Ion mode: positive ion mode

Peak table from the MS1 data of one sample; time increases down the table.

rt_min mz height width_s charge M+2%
16.34 624.646 4.1e1 7 - -
16.34 549.529 2.5e1 5 - -
16.34 623.634 2.2e1 5 - -
16.35 524.522 3.3e1 5 - -
16.35 591.577 3.1e1 5 - -
16.35 615.583 2.3e1 4 - -
16.35 671.627 1.5e1 10 - -
16.35 124.097 1.3e1 6 - -
16.35 545.487 1.1e1 4 - -
16.35 646.634 4.4e1 7 - -
16.35 605.584 2.9e1 5 - -
16.35 273.177 2.9e1 7 - -
16.35 243.894 2.8e1 6 - -
16.35 103.961 2.6e1 33 - -
16.35 678.704 2.5e1 3 - -
16.35 638.225 2.0e1 4 - -
16.35 584.624 1.5e1 5 - -
16.35 527.540 1.5e1 5 - -
16.36 636.648 3.6e1 4 - -
16.36 539.537 2.2e1 4 - -
16.36 672.648 2.1e1 4 - -
16.36 310.309 8.1e0 7 - -
16.37 590.572 4.2e1 7 - -
16.37 556.587 1.8e1 8 - -
16.37 110.023 1.0e1 4 - -
16.38 610.634 4.3e1 4 - -
16.38 550.541 4.3e1 5 - -
16.38 576.557 4.0e1 3 - -
16.38 666.678 3.3e1 7 - -
16.38 581.570 2.8e1 5 - -
16.38 670.622 2.0e1 5 - -
16.38 599.550 1.4e1 5 - -
16.38 557.507 1.2e1 2 - -
16.38 466.454 5.2e0 3 - -
16.39 551.534 3.1e1 9 - -
16.39 746.768 1.4e1 4 - -
16.39 529.541 7.5e0 5 - -
16.39 440.429 6.1e0 3 - -
16.40 664.675 3.7e1 3 - -
16.40 676.674 3.6e1 5 - -
16.40 616.593 3.1e1 4 - -
16.40 548.520 3.1e1 6 - -
16.40 546.514 2.4e1 7 - -
16.40 583.604 2.4e1 5 - -
16.40 617.581 2.3e1 4 - -
16.40 413.284 1.9e1 3 - -
16.40 142.107 1.3e1 2 - -
16.40 105.957 1.1e1 7 - -
16.40 832.633 8.1e0 5 - -
16.41 484.501 2.0e1 8 - -
16.41 124.090 9.4e0 10 - -
16.41 553.551 3.4e1 4 - -
16.41 672.659 2.3e1 4 - -
16.41 679.685 1.8e1 4 - -
16.41 505.456 9.1e0 5 - -
16.41 100.089 5.1e0 3 - -
16.42 540.561 3.8e1 6 - -
16.42 560.520 2.7e1 8 - -
16.42 141.992 1.9e1 3 - -
16.42 170.102 1.4e1 3 - -
16.42 186.992 1.2e1 11 - -
16.43 143.962 2.7e1 4 - -
16.43 624.216 2.3e1 10 - -
16.43 149.030 1.3e1 4 - -
16.43 759.222 6.1e0 5 - -
16.44 596.617 4.2e1 5 1 -
16.44 660.662 4.2e1 8 - -
16.44 595.595 3.1e1 5 - -
16.44 633.633 2.0e1 4 - -
16.44 545.491 1.7e1 3 - -
16.44 734.744 1.3e1 6 - -
16.44 703.581 1.1e1 5 - -
16.45 590.578 4.0e1 5 - -
16.45 615.565 2.2e1 8 - -
16.45 141.000 1.9e1 3 - -
16.45 111.524 1.4e1 11 - -
16.46 581.597 3.1e1 2 - -
16.46 243.889 2.2e1 4 - -
16.46 653.574 1.5e1 5 - -
16.46 646.638 3.8e1 5 - -
16.46 593.592 3.7e1 10 - -
16.46 579.574 3.6e1 15 - -
16.46 184.991 3.1e1 7 - -
16.46 588.565 2.9e1 5 - -
16.46 617.593 2.8e1 5 - -
16.46 684.639 2.2e1 5 - -
16.46 637.646 2.1e1 5 - -
16.46 677.694 1.5e1 4 - -
16.46 171.153 1.4e1 6 - -
16.46 587.565 1.1e1 5 - -
16.47 567.570 3.6e1 7 - -
16.47 624.650 3.3e1 3 1 -
16.47 561.523 2.3e1 5 - -
16.47 655.626 2.3e1 4 - -
16.47 927.242 1.5e1 4 - -
16.48 610.634 3.3e1 5 - -
16.48 577.556 3.1e1 2 - -
16.48 601.538 2.1e1 8 - -
16.48 496.496 2.0e1 5 - -
16.48 182.972 1.9e1 3 - -
